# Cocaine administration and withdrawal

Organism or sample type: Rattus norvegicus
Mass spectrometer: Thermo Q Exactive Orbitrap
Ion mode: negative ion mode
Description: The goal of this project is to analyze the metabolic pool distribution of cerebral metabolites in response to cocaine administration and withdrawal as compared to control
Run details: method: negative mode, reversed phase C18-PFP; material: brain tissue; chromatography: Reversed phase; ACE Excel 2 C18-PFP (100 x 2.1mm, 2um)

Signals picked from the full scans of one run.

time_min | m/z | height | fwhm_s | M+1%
1.46 | 453.2 | 1.1e4 | 2 | -
1.46 | 118.1 | 6.0e3 | 2 | -
1.46 | 472.1 | 5.8e3 | 3 | -
1.47 | 243.1 | 3.1e4 | 2 | 26
1.47 | 506.1 | 7.9e3 | 2 | 31
1.47 | 429.2 | 7.7e3 | 2 | 41
1.47 | 394.2 | 5.5e3 | 2 | -
1.48 | 440.2 | 1.6e4 | 2 | 19
1.48 | 324.2 | 3.4e4 | 1 | 18
1.48 | 167.1 | 3.1e4 | 2 | 12
1.48 | 221.2 | 2.8e4 | 2 | 9
1.48 | 465.2 | 1.1e4 | 2 | 37
1.48 | 256.2 | 1.1e4 | 2 | -
1.48 | 647.2 | 9.2e3 | 3 | 43
1.48 | 219.1 | 8.9e3 | 2 | -
1.48 | 767.7 | 6.9e3 | 3 | -
1.48 | 469.8 | 6.6e3 | 2 | -
1.48 | 757.5 | 6.5e3 | 2 | -
1.49 | 283.2 | 4.1e4 | 2 | 19
1.49 | 350.1 | 1.8e4 | 4 | -
1.49 | 419.2 | 1.4e4 | 2 | 22
1.49 | 540.9 | 1.0e4 | 3 | 31
1.49 | 289.1 | 9.9e3 | 1 | -
1.49 | 301.2 | 9.8e3 | 2 | -
1.49 | 499.1 | 7.9e3 | 2 | 26
1.50 | 216.1 | 2.5e4 | 2 | 14
1.50 | 622.0 | 1.9e4 | 2 | 39
1.50 | 206.1 | 1.7e4 | 2 | -
1.50 | 259.2 | 1.4e4 | 2 | -
1.50 | 688.2 | 6.0e3 | 3 | -
1.51 | 274.1 | 2.2e4 | 2 | -
1.51 | 302.1 | 1.3e4 | 2 | -
1.51 | 385.1 | 1.0e4 | 2 | -
1.51 | 389.1 | 7.6e3 | 2 | -
1.51 | 229.2 | 7.2e3 | 2 | -
1.51 | 700.1 | 6.5e3 | 2 | 66
1.52 | 257.1 | 2.7e4 | 2 | 24
1.52 | 476.1 | 2.5e4 | 4 | -
1.52 | 680.0 | 1.6e4 | 3 | -
1.52 | 503.1 | 1.0e4 | 2 | 30
1.52 | 311.1 | 7.7e3 | 2 | -
1.52 | 791.2 | 6.8e3 | 1 | -
1.52 | 717.1 | 6.2e3 | 4 | 56
1.52 | 736.0 | 3.2e4 | 1 | 38
1.52 | 567.2 | 2.7e4 | 2 | 25
1.52 | 451.1 | 1.5e4 | 2 | 32
1.52 | 468.2 | 7.4e3 | 2 | -
1.52 | 305.2 | 6.5e3 | 2 | -
1.53 | 835.1 | 2.7e4 | 2 | 25
1.53 | 330.1 | 2.7e4 | 2 | 20
1.53 | 444.1 | 2.1e4 | 2 | -
1.53 | 681.1 | 1.9e4 | 3 | 24
1.53 | 279.1 | 6.6e3 | 2 | -
1.54 | 712.0 | 1.7e4 | 2 | 38
1.54 | 597.8 | 1.6e4 | 2 | 25
1.54 | 288.1 | 1.6e4 | 1 | 16
1.54 | 551.0 | 1.4e4 | 3 | -
1.54 | 543.8 | 9.3e3 | 3 | -
1.54 | 251.1 | 7.4e3 | 2 | -
1.54 | 744.4 | 6.0e3 | 4 | 75
1.54 | 477.0 | 9.1e3 | 2 | 28
1.54 | 825.0 | 8.7e3 | 2 | 56
1.54 | 557.2 | 7.3e3 | 2 | 43
1.54 | 719.4 | 7.1e3 | 2 | 52
1.54 | 411.2 | 5.8e3 | 2 | -
1.55 | 420.2 | 1.8e4 | 2 | 20
1.55 | 963.8 | 6.3e3 | 2 | -
1.56 | 859.1 | 3.4e4 | 2 | 55
1.56 | 229.0 | 1.7e4 | 2 | -
1.56 | 987.0 | 7.3e3 | 1 | -
1.57 | 761.0 | 3.9e4 | 2 | -
1.57 | 591.2 | 3.9e4 | 2 | 29
1.57 | 372.2 | 2.4e4 | 2 | 20
1.57 | 753.1 | 1.7e4 | 2 | 38
1.57 | 664.0 | 1.4e4 | 1 | 39
1.57 | 810.0 | 9.4e3 | 3 | -
1.57 | 369.2 | 1.6e4 | 2 | 25
1.57 | 946.0 | 1.4e4 | 2 | -
1.57 | 409.1 | 9.7e3 | 2 | -
1.57 | 243.0 | 9.7e3 | 3 | -
1.57 | 364.2 | 8.6e3 | 2 | -
1.58 | 259.2 | 2.2e4 | 2 | 12
1.58 | 170.0 | 1.2e4 | 2 | -
1.59 | 694.9 | 2.6e4 | 1 | 39
1.59 | 977.7 | 2.5e4 | 1 | 44
1.59 | 769.0 | 2.0e4 | 2 | -
1.59 | 330.1 | 1.4e4 | 2 | -
1.59 | 316.1 | 1.2e4 | 2 | -
1.59 | 327.9 | 1.2e4 | 2 | 33
1.59 | 896.0 | 1.1e4 | 2 | 46
1.59 | 825.1 | 8.9e3 | 1 | -
1.59 | 486.0 | 7.5e3 | 2 | 25
1.59 | 288.1 | 6.7e3 | 2 | -
1.60 | 768.4 | 7.5e3 | 4 | -
1.60 | 587.1 | 7.2e3 | 3 | 43
1.60 | 453.2 | 7.1e3 | 4 | -
1.60 | 874.0 | 6.7e3 | 3 | -
1.60 | 881.9 | 6.2e3 | 1 | 35
1.60 | 295.1 | 6.1e3 | 2 | 31
1.60 | 949.0 | 5.9e3 | 3 | 52
